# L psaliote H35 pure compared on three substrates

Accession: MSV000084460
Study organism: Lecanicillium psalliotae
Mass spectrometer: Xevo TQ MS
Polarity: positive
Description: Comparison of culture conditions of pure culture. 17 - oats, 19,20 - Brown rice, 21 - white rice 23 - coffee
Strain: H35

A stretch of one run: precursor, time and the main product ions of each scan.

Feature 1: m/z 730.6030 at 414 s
productMz: [73.0317, 87.0459, 89.0479, 89.0649, 107.0810, 133.0871, 147.0652, 179.1481, 189.0735, 213.0583, 227.1293, 268.1717, 281.0529, 282.2344, 369.8344, 376.3004, 401.9997, 402.9740, 405.2195, 415.2476, 460.9549, 461.3144, 462.9611, 475.3429, 475.3911, 476.3386, 503.3125, 531.2736, 537.4769, 551.5070, 573.5648, 593.9402, 644.5787, 673.2207, 687.4260, 710.3885]
RelativeIntensity: [0.30, 0.29, 0.13, 0.40, 0.15, 1.00, 0.15, 0.26, 0.14, 0.22, 0.23, 0.16, 0.16, 0.25, 0.11, 0.13, 0.63, 0.15, 0.13, 0.22, 0.15, 0.12, 0.12, 0.10, 0.18, 0.55, 0.24, 0.88, 0.11, 0.55, 0.15, 0.12, 0.32, 0.14, 0.15, 0.13]

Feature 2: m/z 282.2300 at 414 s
productMz: [81.0720, 95.0809, 95.0893, 106.0662, 109.1047, 125.1023, 130.1702, 135.1150, 155.0054, 163.1465, 167.1404, 177.1658, 180.0091, 185.1765, 229.1178, 240.2701, 241.2657, 243.8842, 247.2297, 247.2467, 265.1931, 265.2516, 268.1473]
RelativeIntensity: [0.39, 0.47, 0.49, 0.36, 0.59, 0.41, 0.36, 0.62, 0.48, 0.32, 0.53, 0.34, 0.34, 0.50, 0.41, 0.75, 0.39, 0.39, 0.71, 1.00, 0.55, 0.78, 0.29]

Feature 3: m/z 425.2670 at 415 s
productMz: [81.0673, 107.1166, 116.0545, 127.0250, 139.8497, 154.1003, 159.1160, 163.1491, 169.1277, 172.1203, 173.1100, 177.1089, 177.1579, 239.1440, 280.1677, 304.9946, 311.2863, 315.9091, 320.0286, 332.3586, 343.1294, 353.1221, 368.2813, 383.2154, 384.2289, 397.1475, 398.1369, 407.7331, 409.4088]
RelativeIntensity: [0.32, 0.17, 0.69, 0.17, 0.48, 0.18, 0.60, 0.17, 0.28, 0.59, 0.19, 0.25, 0.58, 0.13, 0.36, 0.29, 0.14, 0.19, 0.20, 0.29, 0.40, 0.21, 0.23, 1.00, 0.70, 0.21, 0.22, 0.15, 0.31]

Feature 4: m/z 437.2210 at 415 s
productMz: [87.0417, 89.0589, 133.0807, 133.0892, 133.1335, 140.1492, 158.9739, 172.1168, 177.1169, 178.1665, 185.0089, 196.1219, 204.0899, 239.1460, 296.1466, 313.2541, 316.1533, 316.2126, 317.7990, 351.1241, 355.1509, 357.1521, 357.1848, 358.1481, 391.2797, 393.3101, 396.4214, 396.4482, 397.0961, 397.4302, 399.2219, 419.2139, 421.3575]
RelativeIntensity: [0.21, 0.29, 0.64, 0.45, 0.24, 0.08, 0.22, 0.64, 0.18, 0.09, 0.09, 0.10, 0.16, 0.98, 0.15, 0.08, 0.14, 0.08, 0.13, 0.09, 0.08, 1.00, 0.08, 0.09, 0.19, 0.19, 0.18, 0.10, 0.13, 0.15, 0.38, 0.17, 0.08]

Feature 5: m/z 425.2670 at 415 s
productMz: [57.0715, 115.9688, 116.0536, 117.0525, 118.0531, 149.0970, 156.1336, 172.1150, 172.1301, 173.1170, 173.1265, 174.1098, 177.1152, 178.1113, 226.9299, 233.1868, 315.8224, 316.8122, 332.2361, 354.3226, 381.1019, 383.2135, 383.2321, 383.2890, 383.3447, 384.2227, 384.3444, 385.2097, 386.2283, 387.2444]
RelativeIntensity: [0.27, 0.09, 1.00, 0.08, 0.10, 0.05, 0.75, 0.79, 0.12, 0.06, 0.10, 0.15, 0.05, 0.07, 0.06, 0.06, 0.12, 0.05, 0.06, 0.17, 0.06, 0.95, 0.26, 0.06, 0.24, 0.43, 0.10, 0.17, 0.07, 0.08]

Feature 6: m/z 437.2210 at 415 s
productMz: [89.0582, 133.0861, 151.1015, 157.0530, 172.1202, 177.1116, 196.0536, 205.1373, 209.7520, 210.1764, 215.8932, 239.1541, 240.1481, 252.1877, 267.0146, 283.0012, 357.1490, 358.1509, 380.3192, 382.0567, 382.1160, 393.2078, 396.4221, 398.2167, 399.1996, 403.9722, 404.1046, 421.1918]
RelativeIntensity: [1.00, 0.13, 0.31, 0.12, 0.19, 0.31, 0.15, 0.19, 0.13, 0.17, 0.12, 0.93, 0.19, 0.17, 0.55, 0.13, 0.45, 0.23, 0.19, 0.12, 0.21, 0.25, 0.59, 0.31, 0.18, 0.16, 0.27, 0.15]

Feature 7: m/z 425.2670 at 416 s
productMz: [57.0696, 57.0755, 116.0480, 116.0541, 117.0584, 156.1354, 157.1404, 172.1152, 173.1196, 174.1091, 185.0165, 193.0482, 220.0578, 293.0723, 304.9098, 313.2369, 315.8078, 316.1282, 323.2005, 334.2477, 343.1390, 354.1132, 355.1190, 383.2169, 384.2234, 385.2121, 386.1661, 386.2184, 387.9607, 397.1483, 407.1766]
RelativeIntensity: [0.11, 0.04, 0.22, 0.54, 0.17, 0.09, 0.06, 0.67, 0.15, 0.07, 0.03, 0.02, 0.02, 0.03, 0.02, 0.11, 0.03, 0.03, 0.08, 0.03, 0.03, 0.04, 0.02, 1.00, 0.10, 0.38, 0.02, 0.06, 0.03, 0.02, 0.03]

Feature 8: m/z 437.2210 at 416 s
productMz: [59.9896, 81.0703, 89.0615, 105.0691, 116.0553, 117.0590, 133.0898, 140.0022, 144.0700, 172.1059, 177.1165, 210.1795, 239.1538, 282.1526, 313.2322, 315.1646, 319.1844, 357.1388, 358.1447, 371.1648, 382.0429, 396.3690, 396.4098, 397.4850, 398.9972, 399.0164, 399.1509, 399.7845, 420.3057, 421.2070, 422.3296]
RelativeIntensity: [0.09, 0.14, 0.26, 0.13, 0.09, 0.12, 0.44, 0.11, 0.11, 0.14, 0.10, 0.09, 0.47, 0.20, 0.11, 0.14, 0.10, 0.17, 0.11, 0.11, 0.08, 0.09, 0.11, 1.00, 0.11, 0.10, 0.08, 0.08, 0.27, 0.22, 0.17]

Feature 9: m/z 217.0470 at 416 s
productMz: [94.9029, 98.9635, 133.9260, 133.9366, 135.9288, 155.0787, 173.0856, 174.0951, 176.0988, 179.0673, 194.9996, 198.1090]
RelativeIntensity: [0.50, 0.19, 1.00, 0.25, 0.25, 0.37, 0.19, 0.27, 0.63, 0.18, 0.31, 0.17]

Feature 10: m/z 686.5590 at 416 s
productMz: [54.0779, 73.0224, 73.0303, 89.0614, 109.1026, 131.0743, 215.1181, 266.9995, 280.2679, 283.2599, 309.1911, 311.2953, 355.0777, 374.8688, 411.1674, 411.7823, 415.2504, 459.2751, 459.3077, 460.2786, 481.1817, 501.1996, 530.1234, 537.4869, 597.9269, 644.5956, 645.4788, 668.9450]
RelativeIntensity: [0.17, 0.29, 0.41, 1.00, 0.26, 0.14, 0.20, 0.27, 0.22, 0.18, 0.16, 0.22, 0.39, 0.17, 0.25, 0.24, 0.52, 0.50, 0.15, 0.26, 0.85, 0.18, 0.43, 0.18, 0.15, 0.16, 0.17, 0.25]

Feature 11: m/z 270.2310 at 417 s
productMz: [71.0860, 158.1550, 159.1574]
RelativeIntensity: [0.08, 1.00, 0.14]

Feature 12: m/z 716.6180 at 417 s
productMz: [86.8618, 87.0465, 89.0617, 89.0961, 115.0521, 117.0879, 117.0970, 133.0875, 134.0918, 175.1002, 177.1102, 221.1391, 224.1630, 239.1463, 327.1982, 357.0658, 371.2269, 378.2904, 391.2897, 397.2505, 417.2430, 422.2158, 434.2729, 441.2812, 459.2853, 461.2809, 490.2506, 503.3054, 504.3094, 524.4738, 593.0873, 612.9810, 680.5571, 684.8471, 699.5068]
RelativeIntensity: [0.13, 0.03, 0.60, 0.05, 0.03, 0.14, 0.04, 0.90, 0.16, 0.03, 0.20, 0.04, 0.06, 0.03, 0.07, 0.03, 0.19, 0.21, 0.05, 0.03, 0.03, 0.03, 0.04, 0.03, 0.05, 0.06, 0.03, 1.00, 0.11, 0.04, 0.04, 0.05, 0.04, 0.05, 0.03]

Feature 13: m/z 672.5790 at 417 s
productMz: [59.0488, 87.0479, 89.0606, 90.0638, 131.0747, 133.0873, 177.1076, 177.1196, 178.1168, 179.1263, 221.1359, 223.1585, 239.1496, 265.1587, 283.1812, 309.1898, 327.1994, 351.1531, 371.2330, 372.2400, 415.2512, 416.2607, 434.3342, 441.2601, 450.3432, 459.2812, 460.2829, 461.2863, 549.2007, 627.2701, 631.1186, 632.2387, 655.3487, 657.4040, 657.6443, 670.5851]
RelativeIntensity: [0.02, 0.07, 1.00, 0.08, 0.03, 0.99, 0.15, 0.32, 0.03, 0.02, 0.06, 0.03, 0.06, 0.05, 0.02, 0.06, 0.05, 0.02, 0.02, 0.03, 0.08, 0.03, 0.03, 0.11, 0.08, 0.90, 0.11, 0.04, 0.08, 0.03, 0.02, 0.03, 0.02, 0.02, 0.03, 0.04]

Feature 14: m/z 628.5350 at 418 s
productMz: [85.1028, 87.0434, 89.0611, 90.0606, 131.0707, 133.0860, 133.1763, 134.0894, 135.0920, 177.1136, 178.1158, 195.1212, 219.1260, 221.1369, 265.1621, 265.1776, 266.1650, 268.1802, 283.1851, 283.2655, 309.1863, 311.2093, 327.2002, 353.2140, 371.2263, 371.2384, 372.2190, 373.2210, 415.2553, 416.2572, 417.2625, 584.8474, 611.4130]
RelativeIntensity: [0.02, 0.13, 0.98, 0.05, 0.08, 1.00, 0.02, 0.11, 0.03, 0.43, 0.15, 0.03, 0.02, 0.11, 0.05, 0.04, 0.02, 0.02, 0.02, 0.04, 0.05, 0.02, 0.11, 0.08, 0.08, 0.03, 0.02, 0.03, 0.81, 0.27, 0.03, 0.03, 0.02]

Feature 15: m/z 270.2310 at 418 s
productMz: [71.0872, 158.1546, 159.1573]
RelativeIntensity: [0.08, 1.00, 0.12]

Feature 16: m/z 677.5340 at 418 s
productMz: [677.4305, 677.4824, 677.6647, 677.6882]
RelativeIntensity: [0.02, 1.00, 0.02, 0.01]

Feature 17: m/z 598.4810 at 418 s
productMz: [73.0263, 87.0473, 89.0590, 90.0637, 133.0863, 154.1217, 177.1086, 177.1360, 189.0748, 205.1169, 222.1426, 249.1034, 265.1674, 289.2892, 299.1761, 303.1057, 309.1969, 327.1929, 342.8450, 345.1525, 346.2661, 365.1199, 371.2279, 371.2477, 372.2407, 373.2364, 399.2229, 465.3954, 527.1878, 543.1214, 580.4648, 581.2303]
RelativeIntensity: [0.08, 0.53, 0.37, 0.09, 1.00, 0.05, 0.23, 0.08, 0.05, 0.08, 0.09, 0.08, 0.14, 0.08, 0.07, 0.08, 0.20, 0.05, 0.10, 0.06, 0.06, 0.05, 0.29, 0.16, 0.07, 0.09, 0.06, 0.11, 0.08, 0.07, 0.08, 0.05]

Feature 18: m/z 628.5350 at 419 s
productMz: [87.0445, 89.0617, 133.0876, 134.0908, 177.1112, 221.1360, 239.1470, 309.1099, 327.2009, 371.2293, 372.2339, 415.2532, 416.2610]
RelativeIntensity: [0.04, 0.71, 1.00, 0.08, 0.39, 0.05, 0.03, 0.03, 0.10, 0.10, 0.03, 0.71, 0.13]

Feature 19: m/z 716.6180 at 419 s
productMz: [87.0396, 87.0471, 89.0605, 92.0839, 133.0884, 134.0878, 148.0678, 167.1320, 175.0965, 177.1142, 203.1774, 265.1624, 265.1858, 268.0528, 321.1379, 329.1906, 368.2424, 369.2281, 371.2302, 378.2917, 459.2531, 459.2894, 460.2879, 492.3396, 503.2990, 503.3279, 504.3032, 505.2971, 609.9735, 611.9605, 633.4532, 642.3354, 652.3227, 658.5089, 689.2437, 700.4288]
RelativeIntensity: [0.07, 0.07, 0.82, 0.11, 0.77, 0.10, 0.08, 0.06, 0.09, 0.28, 0.06, 0.11, 0.08, 0.09, 0.07, 0.14, 0.08, 0.06, 0.39, 0.17, 0.10, 0.08, 0.11, 0.12, 1.00, 0.20, 0.17, 0.07, 0.06, 0.35, 0.18, 0.07, 0.08, 0.07, 0.07, 0.08]

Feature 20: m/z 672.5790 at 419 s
productMz: [73.0687, 87.0490, 89.0590, 117.0981, 120.0922, 133.0873, 133.1369, 177.1151, 179.1137, 179.1357, 195.1280, 207.0312, 219.1153, 219.1291, 221.1391, 222.1445, 223.1549, 266.1724, 283.1808, 309.1985, 310.1938, 327.2046, 353.1729, 371.2285, 412.7300, 415.2589, 442.2725, 459.2831, 460.2840, 461.2877, 461.5561, 523.4449, 525.2932, 591.4084, 616.5526, 672.5830]
RelativeIntensity: [0.06, 0.22, 1.00, 0.02, 0.02, 0.98, 0.03, 0.33, 0.08, 0.04, 0.07, 0.06, 0.02, 0.05, 0.02, 0.03, 0.03, 0.12, 0.07, 0.11, 0.05, 0.05, 0.02, 0.08, 0.02, 0.17, 0.05, 0.63, 0.37, 0.07, 0.04, 0.02, 0.03, 0.02, 0.06, 0.04]

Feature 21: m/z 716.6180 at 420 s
productMz: [87.0469, 89.0597, 133.0844, 149.0274, 177.1023, 177.1144, 178.1212, 185.1574, 195.1260, 221.0885, 221.1423, 265.1665, 283.1710, 309.2014, 309.2829, 371.2375, 378.2756, 397.2442, 415.2451, 428.3190, 456.9885, 460.2874, 480.8804, 503.2985, 503.3184, 504.2902, 504.3123, 504.3362, 545.4578, 580.3469, 587.4921, 610.9828, 654.0128, 659.1900, 675.5629, 700.5263]
RelativeIntensity: [0.05, 1.00, 0.57, 0.05, 0.09, 0.14, 0.06, 0.06, 0.08, 0.07, 0.12, 0.05, 0.06, 0.06, 0.30, 0.09, 0.06, 0.05, 0.06, 0.06, 0.06, 0.07, 0.08, 0.45, 0.31, 0.16, 0.30, 0.09, 0.19, 0.06, 0.07, 0.06, 0.11, 0.09, 0.06, 0.08]

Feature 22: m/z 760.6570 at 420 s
productMz: [73.0642, 87.0482, 89.0619, 133.0865, 133.1630, 177.1108, 178.1146, 196.1242, 207.0308, 223.0830, 247.0927, 285.0793, 341.0085, 355.6516, 371.1603, 460.9553, 503.3209, 531.3404, 532.1320, 539.9509, 547.3252, 547.3562, 548.3347, 548.3665, 580.2550, 621.9218, 623.9153, 644.5224, 677.4511, 677.4760, 722.5240, 729.9032, 741.6685, 760.6600]
RelativeIntensity: [0.05, 0.08, 1.00, 0.61, 0.14, 0.52, 0.07, 0.08, 0.08, 0.08, 0.14, 0.06, 0.06, 0.13, 0.09, 0.06, 0.06, 0.06, 0.08, 0.08, 0.54, 0.36, 0.25, 0.11, 0.11, 0.08, 0.17, 0.05, 0.07, 0.08, 0.07, 0.06, 0.09, 0.13]

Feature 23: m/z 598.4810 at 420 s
productMz: [81.0356, 81.0722, 89.0617, 90.0575, 95.0820, 133.0800, 133.0901, 177.1088, 221.1382, 239.1570, 265.2515, 320.1603, 327.2205, 338.1429, 360.2678, 371.2220, 372.2277, 399.2314, 400.2230, 416.2505, 425.3215, 472.7162, 489.4204, 490.7348, 515.1255, 517.3245, 552.4325, 557.8419, 559.3010, 582.3890, 583.1985, 598.4753]
RelativeIntensity: [0.37, 0.10, 0.86, 0.19, 0.13, 0.04, 0.27, 0.39, 0.29, 0.21, 0.25, 0.08, 0.13, 0.11, 0.11, 1.00, 0.36, 0.09, 0.32, 0.14, 0.11, 0.11, 0.09, 0.09, 0.11, 0.11, 0.21, 0.12, 0.09, 0.13, 0.13, 0.37]

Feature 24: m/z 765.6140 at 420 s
productMz: [155.0363, 275.1623, 408.3047, 490.1560, 492.2785, 495.4105, 498.3214, 519.3201, 536.3514, 565.3765, 609.9890, 637.5400, 653.2912, 678.9077, 703.7437, 722.5590, 731.5761, 763.4504, 763.6979, 765.6065]
RelativeIntensity: [0.72, 0.35, 0.36, 0.75, 0.39, 0.44, 0.53, 0.39, 0.36, 0.36, 0.56, 0.67, 0.56, 0.47, 0.36, 0.42, 0.58, 1.00, 0.53, 0.34]

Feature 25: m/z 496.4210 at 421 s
productMz: [89.0608, 90.0637, 133.0867, 134.0885, 151.0938, 152.0967, 177.1126, 178.1147, 195.1250, 221.1375, 239.1481, 240.1525, 283.1759, 284.1795, 494.5657]
RelativeIntensity: [0.78, 0.08, 1.00, 0.09, 0.05, 0.03, 0.32, 0.03, 0.12, 0.04, 0.15, 0.03, 0.89, 0.05, 0.06]

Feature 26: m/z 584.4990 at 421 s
productMz: [89.0608, 90.0675, 91.0631, 133.0864, 134.0885, 175.1015, 177.1093, 179.1284, 195.1201, 221.1367, 239.1481, 265.1670, 283.1789, 284.1920, 327.1994, 327.9716, 328.2088, 371.2291, 372.2286, 372.2551]
RelativeIntensity: [0.69, 0.05, 0.02, 0.83, 0.05, 0.03, 0.37, 0.02, 0.02, 0.03, 0.05, 0.03, 0.07, 0.04, 0.06, 0.03, 0.09, 1.00, 0.20, 0.03]

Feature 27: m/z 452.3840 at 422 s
productMz: [83.0508, 88.0507, 89.0614, 91.0613, 133.0872, 134.0887, 151.0986, 155.0700, 177.1031, 177.1140, 178.1193, 195.1242, 238.9202, 239.1484, 240.1541, 241.1512, 261.1342, 281.0957, 361.3449, 365.1304, 371.1604, 415.1722]
RelativeIntensity: [0.06, 0.04, 0.86, 0.03, 1.00, 0.18, 0.13, 0.04, 0.04, 0.14, 0.03, 0.14, 0.05, 0.89, 0.28, 0.02, 0.03, 0.04, 0.03, 0.07, 0.07, 0.05]

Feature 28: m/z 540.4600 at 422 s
productMz: [89.0600, 90.0675, 117.0882, 133.0871, 134.0915, 135.0921, 151.1004, 177.1113, 178.1114, 186.2075, 195.1216, 196.1223, 221.1380, 223.1578, 239.1468, 283.1787, 327.2020, 328.2039, 329.2001, 364.7925, 540.4629]
RelativeIntensity: [0.80, 0.02, 0.03, 1.00, 0.06, 0.03, 0.05, 0.34, 0.02, 0.02, 0.03, 0.02, 0.05, 0.02, 0.09, 0.14, 0.86, 0.21, 0.08, 0.03, 0.03]

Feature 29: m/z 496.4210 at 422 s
productMz: [73.0651, 89.0617, 90.0662, 133.0867, 134.0900, 151.0990, 177.1127, 178.1146, 195.1213, 221.1431, 239.1520, 283.1773, 284.1776, 494.5646, 496.4231]
RelativeIntensity: [0.02, 0.83, 0.03, 1.00, 0.08, 0.03, 0.32, 0.05, 0.12, 0.04, 0.14, 0.74, 0.08, 0.03, 0.04]

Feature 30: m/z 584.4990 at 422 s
productMz: [87.0387, 89.0610, 90.0640, 131.0675, 133.0876, 133.1776, 134.0898, 175.0980, 177.1128, 178.1188, 221.1421, 222.1380, 223.1418, 283.1780, 327.1947, 328.2034, 353.2065, 371.2292, 371.4112, 372.2325, 372.2586, 489.0370, 569.3051]
RelativeIntensity: [0.02, 0.72, 0.06, 0.03, 0.67, 0.04, 0.11, 0.02, 0.31, 0.05, 0.06, 0.10, 0.02, 0.05, 0.12, 0.03, 0.04, 1.00, 0.02, 0.17, 0.02, 0.07, 0.02]
